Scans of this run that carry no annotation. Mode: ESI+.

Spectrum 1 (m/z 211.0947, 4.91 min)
211.0923   1000, 84.9600   985, 164.9692   485, 192.8527   460, 160.9718   410, 118.9217   374
92.0506   341, 114.9488   341, 80.9443   334, 108.9883   247, 132.9010   199, 88.9505   197
174.8784   126, 193.0134   108, 103.0201   100, 76.9271   93, 175.9166   68, 86.0937   62
146.0684   58, 146.9559   48

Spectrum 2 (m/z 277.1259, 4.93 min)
259.1173   1000, 277.1254   702, 145.0175   492, 85.0297   283, 213.0741   228, 118.0885   217
215.0882   195, 245.0979   137, 100.9900   89, 56.0565   82, 224.8489   78, 134.9397   74
244.9223   73, 202.1042   61, 226.8959   59, 197.0146   47, 124.9896   45, 240.8785   44
215.0053   40, 84.9595   39, 82.9445   38, 56.0644   37

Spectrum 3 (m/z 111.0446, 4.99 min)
111.0433   1000, 62.9880   960, 56.9654   900, 75.0019   750, 60.9483   562, 92.9008   541
80.9439   442, 81.0008   391, 84.9625   354, 60.9857   317, 74.9317   298, 88.9529   286
78.9980   160, 92.9994   144, 61.0082   118, 75.0859   71, 78.9205   52, 74.9491   46
57.0047   33, 75.0244   32, 79.1028   27

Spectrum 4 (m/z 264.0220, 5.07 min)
168.0338   1000, 231.9969   955, 124.0437   180, 112.0718   137, 186.0585   127, 122.0266   125
199.9286   106, 247.1581   100, 211.8911   97, 134.9408   86, 100.9723   69, 133.0656   53
143.0185   49, 232.0806   31, 234.0362   31, 232.2707   24, 227.7498   22

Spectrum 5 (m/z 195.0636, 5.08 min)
84.9614   1000, 140.9225   497, 148.9589   495, 120.0801   476, 70.0672   469, 136.0473   421
177.0288   396, 116.9323   348, 144.9581   329, 150.8705   317, 61.0391   316, 109.0275   314
158.9015   309, 106.9909   300, 119.0039   283, 150.9613   278, 171.0648   257, 165.8806   245
109.0644   241, 156.9562   241, 162.9521   237, 80.9449   221

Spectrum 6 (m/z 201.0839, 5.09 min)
136.9313   1000, 118.9202   215, 84.9595   201, 56.9659   160, 150.9693   155, 168.9570   112
183.0988   82, 112.0719   80, 141.1097   75, 139.0330   75, 154.9651   69, 151.0230   67
170.9666   57, 130.9579   56, 74.9292   42, 168.9068   39, 80.9464   39, 97.0120   37
152.9554   32, 134.9185   32, 173.8918   30, 198.9146   29

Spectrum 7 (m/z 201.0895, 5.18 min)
136.9307   1000, 84.9595   175, 140.9563   172, 154.9962   124, 118.9220   124, 182.9673   118
168.9561   108, 143.0041   106, 122.9506   102, 165.0577   95, 85.0293   95, 103.0344   78
127.0745   75, 157.0851   56, 201.0910   50, 98.9830   48, 83.0483   43, 123.0823   36
116.0308   36, 68.9807   35, 80.9712   28, 174.0343   27

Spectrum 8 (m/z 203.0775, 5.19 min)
152.9801   1000, 99.0296   427, 120.9525   308, 138.9619   263, 122.9713   260, 203.0746   234
145.0357   183, 101.0454   171, 152.9493   159, 140.9346   145, 157.0711   143, 118.9208   127
129.0057   123, 154.9605   121, 70.9795   119, 104.9567   116, 112.1144   109, 120.9956   103
166.9966   92, 143.0039   71, 194.9071   54, 84.9592   46

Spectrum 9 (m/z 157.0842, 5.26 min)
157.0842   1000, 97.0635   395

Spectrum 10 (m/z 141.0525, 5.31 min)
79.0121   1000, 80.9532   749, 74.9298   575, 122.9865   435, 55.0532   413, 76.9303   388
96.9263   372, 79.9771   293, 76.9984   128, 90.9770   61

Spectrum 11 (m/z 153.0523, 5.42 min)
105.0095   1000, 88.9529   980, 120.9565   811, 122.9684   406, 96.9343   311, 90.9959   303
104.9584   250, 102.9937   144, 121.0054   140, 138.1115   89, 96.9708   28, 123.0052   26

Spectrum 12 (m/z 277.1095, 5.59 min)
259.1153   1000, 189.0447   904, 145.0164   883, 233.0699   751, 197.0096   290, 198.9314   278
56.9659   278, 97.0617   251, 230.9497   236, 150.9699   234, 122.9713   185, 84.9597   181
233.1008   146, 258.8937   114, 243.0378   112, 229.1955   95, 231.0512   94, 213.0518   91
201.0736   76, 226.9023   76, 232.1338   73, 169.0818   67

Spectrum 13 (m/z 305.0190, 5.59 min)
197.0121   1000, 287.1275   833, 169.0183   702, 150.9713   383, 155.0025   156, 215.0214   118
198.9924   69, 152.9829   59, 261.1331   54, 219.9218   46, 173.0098   32, 153.0209   31
168.9824   26, 124.9879   25, 98.9768   25, 259.0179   24

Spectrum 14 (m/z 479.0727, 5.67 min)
197.0103   1000, 259.0504   727, 215.0240   659, 309.0287   643, 239.0343   609, 150.9688   527
345.0159   444, 259.0099   403, 371.0321   375, 395.0046   370, 231.0498   357, 253.0348   326
298.0653   323, 169.0179   319, 447.0686   308, 366.8480   302, 356.9133   301, 170.0182   291
155.0041   261, 329.0592   258, 403.9361   257, 281.0361   240

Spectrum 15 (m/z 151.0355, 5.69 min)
103.0140   1000, 151.0329   660, 133.0272   395, 86.9611   208, 84.9594   150, 119.0088   147
60.9844   117, 124.0218   108, 148.9557   98, 58.9502   91, 87.9065   88, 123.0418   86
89.0000   77, 110.9742   68, 76.9289   64, 118.0541   53, 107.9849   48, 73.0017   48
133.8566   47, 134.9367   47, 134.0246   40, 118.9189   32

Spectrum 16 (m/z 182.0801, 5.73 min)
182.0776   1000, 55.9338   817, 149.0425   722, 128.9250   671, 77.0052   542, 145.9215   366
140.9632   337, 136.9881   286, 84.9572   223, 149.0657   127, 128.9611   54, 149.0994   39
118.0987   34

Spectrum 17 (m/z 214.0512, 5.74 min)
151.9206   1000, 84.9632   662, 140.9132   427, 164.0226   347, 112.0777   323, 151.9625   320
177.9765   225, 55.9329   171, 95.0820   169, 181.9242   169, 148.9680   146, 134.9428   135
195.9050   124, 196.1698   119, 196.1297   108, 135.9388   99, 136.9302   98, 197.1746   89
179.9279   70, 153.0885   43, 108.9601   41, 214.0517   31

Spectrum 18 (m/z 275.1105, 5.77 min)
243.0837   1000, 275.1118   565, 175.0033   122, 189.0401   115, 189.9798   96, 169.0162   55
196.9991   54, 224.9355   54, 197.0326   50, 256.8765   49, 224.9083   48, 140.9168   47
211.8581   46, 84.9586   45, 189.0662   39, 210.9748   31, 220.8806   29, 61.0378   28
225.2799   26, 50.9523   25, 196.9408   24, 229.1478   23

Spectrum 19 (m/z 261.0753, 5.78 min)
229.1015   1000, 243.0822   862, 152.1118   666, 242.8772   522, 210.9697   463, 196.8889   424
164.9684   370, 196.8576   352, 83.0487   347, 178.9277   323, 238.1495   318, 117.9731   316
229.0671   311, 109.1004   300, 201.0774   244, 177.9106   213, 224.9045   205, 197.1349   184
152.8617   172, 215.0162   150, 200.9924   123, 157.9015   103

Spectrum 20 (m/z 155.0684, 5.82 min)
95.0083   1000, 90.9032   389, 118.9204   296, 90.9774   285, 84.9580   196, 136.9306   194
75.0015   194, 123.0015   156, 122.9278   156, 122.9503   140, 124.9651   138, 96.0841   109
85.0041   102, 76.9957   92, 91.0514   91, 106.9515   65, 92.9906   50, 59.9541   26
95.0469   20

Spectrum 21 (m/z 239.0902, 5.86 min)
239.0906   1000, 163.8945   652, 143.0427   555, 207.0119   550, 84.9602   523, 160.9408   507
168.0275   495, 150.9221   482, 192.9622   473, 174.9341   469, 127.9599   380, 206.8860   306
132.8753   300, 135.9430   299, 202.9167   291, 188.9080   269, 164.9574   259, 107.0093   239
56.9633   233, 174.9543   231, 221.0733   216, 202.9462   171

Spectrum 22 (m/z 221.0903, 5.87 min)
111.0089   1000, 171.9595   382, 221.0935   376, 188.8807   342, 188.9060   279, 176.8955   230
84.9590   181, 156.9965   173, 170.9385   125, 157.1707   53, 146.9693   29

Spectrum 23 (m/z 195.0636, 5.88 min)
84.9602   1000, 195.0624   156, 57.0682   151, 146.8986   149, 147.0186   108, 152.0333   91
70.0645   86, 109.0275   58, 101.9401   47, 153.8854   38, 164.9320   30, 162.9492   29
159.1983   28, 102.9331   26, 58.0674   24, 118.9463   23

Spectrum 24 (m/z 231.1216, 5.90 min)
231.1204   1000, 198.9330   274, 222.8780   204, 172.9171   188, 104.9924   172, 100.0770   165
168.1351   154, 182.9369   148, 84.9595   146, 124.9944   141, 154.9503   132, 86.0938   90
168.9688   89, 212.9422   73, 165.0736   70, 144.9339   68, 186.0865   64, 180.9741   53
150.9554   44, 199.0249   40, 91.0520   38, 126.9691   38

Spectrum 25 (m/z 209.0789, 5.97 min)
209.0789   1000, 135.0011   497, 190.9856   327, 147.9226   315, 151.9123   302, 96.9940   270
127.9469   222, 172.9353   209, 163.0150   205, 128.9429   192, 138.8927   190, 111.0061   177
164.9423   173, 190.9692   173, 172.8862   161, 172.9504   145, 144.9327   143, 120.0650   132
160.9688   124, 178.9105   122, 88.9519   120, 73.0432   99

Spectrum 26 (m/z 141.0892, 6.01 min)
76.9286   1000, 78.9494   504, 79.0138   429, 58.9527   245, 78.9823   234, 109.0234   160
108.9249   95, 64.9375   35, 77.0272   23

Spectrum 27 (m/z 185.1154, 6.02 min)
185.1151   1000, 152.9809   167, 152.9617   68, 168.9298   65, 152.9184   56, 166.9681   43
136.9830   42, 166.9929   40, 121.0052   38, 147.0117   34, 170.9882   30, 167.0454   22
167.0812   21, 135.0182   20, 153.0290   19, 175.9368   19, 156.9181   17, 166.9142   16
169.0236   15, 175.8953   7, 153.1539   6

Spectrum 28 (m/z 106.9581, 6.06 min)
74.9314   1000, 75.0018   820, 88.9504   241, 59.0069   202, 56.9649   136, 77.0178   105
105.0136   86, 60.9873   74, 89.0171   71, 63.0043   61, 63.9442   36, 69.0712   30
91.0504   24

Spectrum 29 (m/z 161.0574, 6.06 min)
85.0143   1000, 116.9735   755, 84.9607   724, 142.9820   537, 129.0021   512, 97.9365   483
130.8881   432, 82.9505   423, 115.0265   356, 116.9272   263, 83.0074   261, 86.9732   260
67.9725   238, 116.1060   216, 68.9815   214, 120.9603   172, 132.9867   91, 143.0046   89
68.9894   78, 52.9421   67, 56.9651   58, 115.0670   48

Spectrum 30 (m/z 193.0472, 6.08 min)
84.9599   1000, 104.9929   289, 72.9860   260, 131.0304   233, 87.0410   217, 118.9164   217
128.9655   213, 142.9519   188, 162.9352   186, 110.9736   152, 148.0707   136, 144.9593   128
160.9907   125, 174.9648   118, 138.9995   116, 132.9025   98, 58.0648   74, 148.9468   61
51.9402   60, 175.0377   52, 135.0421   43, 131.0690   37

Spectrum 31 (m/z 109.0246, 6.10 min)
109.0250   1000, 93.0293   541, 79.0124   414, 76.9277   252, 76.9961   136, 69.0685   116
58.9520   94, 90.9784   44, 81.0685   32

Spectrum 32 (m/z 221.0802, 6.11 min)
221.0790   1000, 84.9598   910, 87.0424   316, 170.9455   301, 112.9893   205, 188.8752   199
100.9907   195, 107.0676   179, 89.0603   140, 139.0009   112, 188.9085   109, 166.9991   101
69.0674   100, 145.0226   96, 188.9545   91, 56.9656   85, 115.0409   83, 89.0224   79
152.9774   79, 176.8924   75, 174.8751   69, 152.9048   67

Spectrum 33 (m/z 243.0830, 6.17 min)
243.0842   1000, 233.8807   103, 114.0913   98, 210.9488   87, 233.9103   74, 210.9030   73
192.9431   66, 224.9797   56, 206.8851   55, 84.9596   54, 210.9827   49, 207.0943   48
196.9530   48, 210.9990   42, 211.0233   41, 212.0288   39, 225.0421   37, 183.0638   36
216.8710   32, 224.9306   30, 214.7602   20, 224.8954   14

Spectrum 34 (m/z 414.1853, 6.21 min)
301.0996   1000, 188.0146   324, 265.1261   289, 152.0390   77, 301.9966   39, 189.0187   32
358.8964   24, 70.0672   23, 255.1590   22

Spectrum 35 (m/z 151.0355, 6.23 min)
151.0350   1000, 133.0242   202, 132.9047   122, 103.0159   119, 132.9596   113, 119.0053   107
119.0487   81, 118.9875   64, 86.9675   48, 132.9795   44, 118.9726   28, 122.9479   27
119.1469   25, 118.9424   25, 124.0326   22, 136.9313   19, 116.9802   16, 84.9623   11

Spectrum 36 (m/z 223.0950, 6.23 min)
84.9591   1000, 172.9313   566, 193.9329   510, 177.0316   370, 172.9644   356, 178.1262   321
191.0312   303, 134.8997   298, 212.0603   220, 176.8914   208, 154.9783   195, 178.9411   128
74.9281   126, 178.9875   80, 158.9122   71, 161.9156   70, 154.9956   52, 89.0235   45
85.0009   41

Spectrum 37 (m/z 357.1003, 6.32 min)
321.1232   1000, 277.0970   177, 233.0725   127, 189.0415   45, 322.1288   20

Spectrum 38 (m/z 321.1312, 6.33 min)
321.1271   1000, 233.0700   901, 277.0962   603, 303.1429   322, 189.0433   294, 215.0567   167
231.0527   159, 272.9618   92, 289.1241   87, 148.0956   84, 257.0953   77, 305.0029   69
184.1103   67, 55.0170   65, 136.0736   57, 259.0862   55, 145.0176   48, 100.9901   46
275.0660   44, 203.0585   37, 276.0529   27, 194.9213   27

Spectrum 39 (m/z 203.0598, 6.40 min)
152.9799   1000, 84.9593   799, 122.9679   383, 128.9844   290, 166.9950   259, 138.9641   253
134.9433   240, 203.0587   177, 56.9656   138, 136.9860   99, 111.0407   93, 185.0006   87
116.9863   84, 184.9626   83, 112.9933   80, 116.9326   80, 154.9947   79, 139.0409   78
123.9402   75, 100.9883   69, 88.9616   62, 157.0529   61

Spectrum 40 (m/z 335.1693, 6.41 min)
303.1431   1000, 335.1689   416, 233.0719   226, 247.0863   132, 317.0876   69, 145.0171   53
203.0597   48, 299.8570   45, 291.1120   38, 188.8904   38, 277.1012   28, 167.0012   25
303.2079   22, 304.1390   21

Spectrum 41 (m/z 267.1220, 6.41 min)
267.1219   1000, 209.0805   660, 216.9414   543, 179.1071   483, 238.8635   454, 136.9313   421
60.0439   286, 161.0911   242, 206.0414   227, 69.0678   223, 252.9825   219, 184.8671   195
198.9049   155, 222.0217   107, 176.9118   105, 216.8991   85, 185.8742   84, 146.1020   61
220.8830   44, 217.0168   44, 235.0509   31, 209.1543   17

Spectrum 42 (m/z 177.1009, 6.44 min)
84.9601   1000, 177.1013   270, 56.9646   186, 129.0125   123, 94.9969   121, 83.0851   112
94.0640   96, 129.0400   91, 106.0596   79, 98.9862   75, 130.9583   67, 124.9090   62
112.0381   61, 158.9786   55, 108.9764   50, 114.9514   42, 115.1375   32, 84.9908   24

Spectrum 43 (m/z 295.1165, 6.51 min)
295.1170   1000, 262.9850   111, 258.8633   60, 276.9082   60, 244.8643   54, 250.1609   48
244.9757   45, 269.9221   33, 276.8866   29, 263.0124   26, 262.9447   26, 244.9236   24
276.9723   22, 262.8737   19, 276.9922   19, 262.9115   12, 238.0794   11, 290.0544   11
63.0165   7, 277.9904   6, 263.1245   6

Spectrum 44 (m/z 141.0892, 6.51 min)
76.9265   1000, 76.9983   631, 79.0143   576, 109.0242   401, 113.0567   354, 78.9823   315
122.9459   308, 74.9699   292, 96.9249   221, 97.0515   193, 120.9519   156, 108.9525   110

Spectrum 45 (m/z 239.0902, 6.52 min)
239.0892   1000, 84.9599   539, 220.9058   363, 188.9443   335, 166.9605   327, 174.9572   321
164.9355   289, 192.9634   277, 162.9161   257, 135.0793   256, 125.0186   224, 193.0819   219
188.9675   194, 178.9634   167, 174.9264   162, 221.0858   155, 202.9267   125, 144.9240   76
163.9617   49, 86.9740   43, 112.9889   42, 189.0895   32

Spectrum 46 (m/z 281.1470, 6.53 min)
281.1460   1000, 212.9479   222, 230.9587   214, 216.9414   152, 89.0576   71, 231.9536   65
244.9767   54, 226.9591   53, 124.9929   48, 199.9278   47, 202.9176   44, 84.9592   39
231.8976   38, 198.9332   37, 70.0645   36, 235.1430   36, 262.8712   36, 180.9629   30
226.9050   28, 195.0602   26, 214.9185   26, 73.0840   25

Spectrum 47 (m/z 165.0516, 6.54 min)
88.9688   1000, 100.9319   493, 103.0134   476, 146.9591   211, 56.9421   210, 86.9539   198
117.0294   185, 133.0226   160, 146.9008   151, 132.9022   138, 67.0551   130, 131.9356   128
100.9536   124, 56.9629   120, 116.9920   117, 101.0097   117, 70.9785   111, 83.0360   107
84.9594   105, 104.9955   103, 138.9162   93, 132.9205   83

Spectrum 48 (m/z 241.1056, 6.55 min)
241.1056   1000, 222.8989   138, 208.9513   135, 106.9581   98, 223.9090   70, 180.9103   68
231.9162   62, 205.0233   57, 222.9953   45, 88.9779   34, 208.8360   31, 209.0537   28
223.0636   20, 222.9593   17, 166.9823   13

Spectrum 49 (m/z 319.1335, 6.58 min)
287.1111   1000, 233.0685   310, 268.9193   99, 145.0181   98, 282.8801   60, 189.0449   55
241.0052   53, 242.8599   50, 177.0020   43, 158.0908   43, 254.9198   40, 85.0281   40
255.0619   37, 224.9079   36, 60.0781   31, 70.0649   29, 115.9001   25, 282.8553   25
282.9067   23, 250.9085   20

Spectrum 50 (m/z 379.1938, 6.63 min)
379.1932   1000, 347.1619   467, 303.1416   159, 361.1660   147, 304.1430   52, 217.0749   41
265.1564   39, 252.9231   37, 121.0671   37, 333.1484   33, 316.0745   29, 292.8730   27
206.0995   27, 348.1722   25, 310.8770   24, 306.8689   24, 89.0594   22, 276.2149   22
328.8874   22, 329.1372   20, 300.9457   18, 311.8206   17

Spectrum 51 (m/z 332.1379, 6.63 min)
332.1385   1000, 306.9525   102, 299.8808   93, 319.0907   78, 300.9437   58, 299.9988   45
313.9177   36, 314.8803   33, 314.0614   30, 318.0237   29, 286.9444   25, 300.8779   22
69.9877   17, 235.1073   17, 296.8706   14, 160.0549   12, 300.1133   12, 314.1559   11
285.1452   11, 307.0150   7, 300.9775   6

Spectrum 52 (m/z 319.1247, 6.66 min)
287.1114   1000, 233.0691   338, 145.0182   252, 189.0455   158, 268.9182   90, 257.9220   78
231.0539   72, 84.9572   54, 301.1416   53, 100.9909   44, 259.1171   43, 287.8529   40
185.0134   35, 187.0251   33, 199.0258   32, 222.9875   31, 145.1040   31, 268.8841   31
283.0041   26, 167.0264   24, 287.1737   22, 240.0571   21

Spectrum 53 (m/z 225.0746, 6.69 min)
148.9096   1000, 181.0687   613, 181.0818   604, 85.0629   423, 165.0889   315, 163.0629   265
160.9365   235, 225.0727   172, 148.9436   82, 192.9366   74, 148.9680   43

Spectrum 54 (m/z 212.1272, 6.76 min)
212.1268   1000, 194.9129   90, 180.1001   76, 180.9236   31, 180.9456   28, 150.0532   27
179.9855   15, 182.9377   14, 194.0480   13, 179.9093   12, 180.0323   11, 180.8888   9

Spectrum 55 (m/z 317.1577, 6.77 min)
317.1584   1000, 205.0184   108, 266.9234   60, 280.9183   51, 104.9059   42, 223.0313   40
284.9674   35, 212.1299   33, 253.8229   31, 152.0341   31, 197.0175   29, 269.9043   29
227.8427   23, 235.0870   23, 282.8546   22, 249.9066   21, 206.0191   20, 234.9209   19
242.9148   19, 278.8719   18, 170.0405   17, 214.1442   17

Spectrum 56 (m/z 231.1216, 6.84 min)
231.1212   1000, 198.9406   260, 198.9824   127, 199.0272   77, 212.8920   23, 167.0003   20
122.0513   18, 212.9249   17, 198.1187   16, 156.8920   12, 166.9599   10, 185.0106   10
203.8609   6

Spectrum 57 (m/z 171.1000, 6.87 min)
122.9683   1000, 121.0062   764, 138.9630   491, 152.9786   292, 120.9529   263, 135.0216   187
139.8865   185, 74.9296   157, 116.9320   120, 104.9690   112, 106.9912   104, 171.1000   103
122.9232   99, 95.9747   97, 82.9598   84, 56.9638   77, 111.0882   77, 134.9004   74
70.9816   69, 81.0181   69, 88.9515   66, 90.9915   54

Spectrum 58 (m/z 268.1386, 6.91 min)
204.8897   1000, 181.9213   950, 73.0291   938, 218.9291   752, 204.9807   750, 227.8655   660
236.1224   584, 201.9664   533, 189.9040   515, 133.0827   489, 232.9503   427, 208.8811   425
217.9570   403, 204.9188   398, 67.0525   378, 236.0613   329, 223.1435   314, 250.9079   282
84.9597   274, 204.1082   265, 201.8667   247, 232.9084   195

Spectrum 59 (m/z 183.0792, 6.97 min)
161.0641   1000, 183.0794   642, 139.0527   526, 145.0175   337, 117.0405   172, 100.9898   167
95.0254   167, 146.9174   143, 127.9277   136, 133.0279   130, 174.0715   75, 108.0321   55
146.0142   48, 138.0437   46, 150.9604   45, 118.9220   39, 118.9650   38, 150.9865   33
171.0348   30, 70.9805   26, 136.9261   25, 84.9592   24

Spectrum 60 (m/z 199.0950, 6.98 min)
120.9511   1000, 199.0950   983, 84.9601   828, 166.9601   795, 134.9397   431, 150.9653   404
155.9584   296, 180.8901   292, 136.9872   270, 124.9373   224, 124.9521   98, 166.9879   95
152.9089   93, 138.9628   76, 149.1674   64, 136.9294   45, 84.9861   41, 82.9437   40
155.9966   21

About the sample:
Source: Mus musculus
MS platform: 6545 Q-TOF LC/MS
Latitude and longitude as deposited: 40.00 N, 83.02 W
Extract: chloroform-methanol-water (1:3:1)
Health: ARDS model
Material: bronchoalveolar lavage fluid
Treatment: sham (no EV treatment)
Study: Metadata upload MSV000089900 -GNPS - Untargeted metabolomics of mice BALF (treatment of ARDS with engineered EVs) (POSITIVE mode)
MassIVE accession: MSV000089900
